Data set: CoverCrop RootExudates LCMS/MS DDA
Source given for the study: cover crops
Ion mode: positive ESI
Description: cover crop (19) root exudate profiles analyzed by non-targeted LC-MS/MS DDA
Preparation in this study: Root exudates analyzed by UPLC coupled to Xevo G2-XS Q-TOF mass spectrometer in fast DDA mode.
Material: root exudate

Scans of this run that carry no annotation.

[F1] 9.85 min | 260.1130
  67.0564,28
  121.1065,15
  124.0711,20
  134.1038,15
  135.0753,18
  136.9298,15
  136.9465,41
  178.1292,22
  178.9682,30
  179.1100,20
  180.1509,20
  187.1236,17
  190.0815,16
  217.0019,16
  218.1139,18
  222.0106,16
  231.1295,15
  232.1263,35
  233.1330,46
  245.1153,100
  245.1280,79
  246.1373,20

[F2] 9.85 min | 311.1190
  69.0317,5
  111.0648,8
  116.1057,5
  125.1235,6
  156.0887,7
  157.1029,8
  194.1013,6
  201.0817,5
  219.1837,9
  225.0736,6
  237.0660,6
  251.1007,8
  251.1853,6
  265.1071,16
  266.1123,5
  270.2734,15
  270.2860,14
  279.1224,61
  280.1227,10
  282.0517,5
  294.1445,100
  295.1536,13

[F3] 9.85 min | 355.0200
  96.9971,35
  111.0859,20
  158.9733,33
  187.1035,34
  197.1014,36
  206.2066,23
  217.1311,65
  224.1012,23
  248.0772,22
  249.1345,31
  251.1312,22
  254.8721,100
  255.8621,44
  271.2103,21
  296.3276,25
  307.0020,79
  315.2327,21
  319.2154,33
  337.2623,36
  338.1038,22
  338.1161,23
  338.2995,31

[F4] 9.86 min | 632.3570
  149.1248,35
  204.0569,72
  213.0493,29
  352.2929,29
  378.3271,46
  387.1405,37
  407.1813,36
  447.2771,31
  459.2674,38
  491.3253,39
  523.3906,77
  587.0291,42
  589.3135,43
  590.3433,32
  592.2363,32
  593.3754,46
  610.3647,54
  612.5247,34
  614.4747,100
  617.2811,34
  626.8794,67
  627.3371,43

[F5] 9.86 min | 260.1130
  79.0572,10
  83.0874,10
  91.0557,8
  125.9902,9
  131.0985,8
  136.9348,8
  137.9763,10
  152.0058,10
  163.0552,8
  178.9774,10
  183.1192,8
  190.1213,20
  195.0342,9
  223.0973,8
  228.0792,14
  231.1207,8
  232.1272,9
  243.1973,11
  245.1230,100
  246.1349,15
  246.1514,17
  258.1201,9

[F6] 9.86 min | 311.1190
  94.0765,13
  107.0573,10
  133.1048,12
  137.0681,18
  165.0662,9
  189.1008,12
  192.1704,11
  197.0442,10
  237.0821,9
  251.0923,18
  251.1785,9
  252.0956,15
  265.0985,13
  265.1276,9
  266.1023,10
  269.2034,9
  270.2724,12
  279.1205,48
  280.1206,18
  294.1456,100
  294.2211,9
  295.1450,16

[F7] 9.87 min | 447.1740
  120.0522,47
  124.0848,48
  151.1086,42
  162.1369,40
  208.0500,60
  221.1218,50
  223.1398,62
  232.0943,68
  246.1089,45
  249.1117,38
  273.0939,38
  273.2048,95
  279.8290,47
  282.0860,73
  308.0480,55
  366.1521,100
  366.2349,42
  377.2726,63
  393.2118,63
  403.2903,45
  430.2918,67
  430.3096,62

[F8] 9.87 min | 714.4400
  133.0885,3
  165.1286,2
  223.1171,3
  305.0938,3
  338.1676,2
  356.9886,3
  358.2015,3
  363.1553,8
  375.1640,3
  435.2337,2
  437.1661,2
  457.2545,2
  475.0470,3
  499.3481,5
  528.7725,2
  600.2580,2
  653.4047,3
  662.8120,2
  673.4240,3
  683.4827,4
  711.4199,11
  714.4437,100

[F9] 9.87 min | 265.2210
  83.0904,49
  84.0524,75
  95.0856,89
  98.9792,46
  107.0852,40
  111.1134,62
  134.9282,48
  136.9321,41
  138.0297,57
  155.1522,48
  175.1163,37
  179.1190,37
  183.1699,86
  184.0354,71
  184.1700,100
  193.0788,46
  195.0356,52
  210.1208,44
  222.1180,71
  236.1229,41
  236.1463,60
  263.2203,41

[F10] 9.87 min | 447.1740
  163.1519,42
  175.1195,79
  207.0449,68
  221.0658,46
  237.0878,44
  253.1595,49
  261.1261,79
  301.1899,46
  313.2425,100
  315.9786,37
  321.0864,74
  325.0431,70
  365.1530,81
  366.1392,37
  380.1439,37
  385.3040,42
  403.2946,70
  403.3714,39
  406.2388,39
  429.3092,70
  430.2329,40
  430.3557,49

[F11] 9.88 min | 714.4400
  183.1808,35
  232.1054,37
  233.1741,38
  266.1216,31
  267.1524,32
  270.9969,37
  317.7338,62
  318.2109,49
  367.2333,43
  392.1213,37
  404.2562,31
  407.1630,33
  408.1636,31
  422.2386,42
  494.7368,37
  500.7072,100
  512.2542,62
  513.2793,48
  577.3336,32
  598.0425,67
  671.3021,67
  675.3575,46

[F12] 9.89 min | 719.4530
  155.1189,10
  169.0203,12
  263.1598,10
  302.1754,7
  321.1043,16
  327.2269,10
  345.1467,11
  375.2229,9
  433.1992,13
  454.1005,10
  495.2189,100
  496.2330,40
  517.2988,7
  554.1904,8
  589.3233,15
  604.1299,15
  605.8231,9
  607.3320,12
  607.3523,27
  607.3705,20
  638.4807,10
  685.4103,7
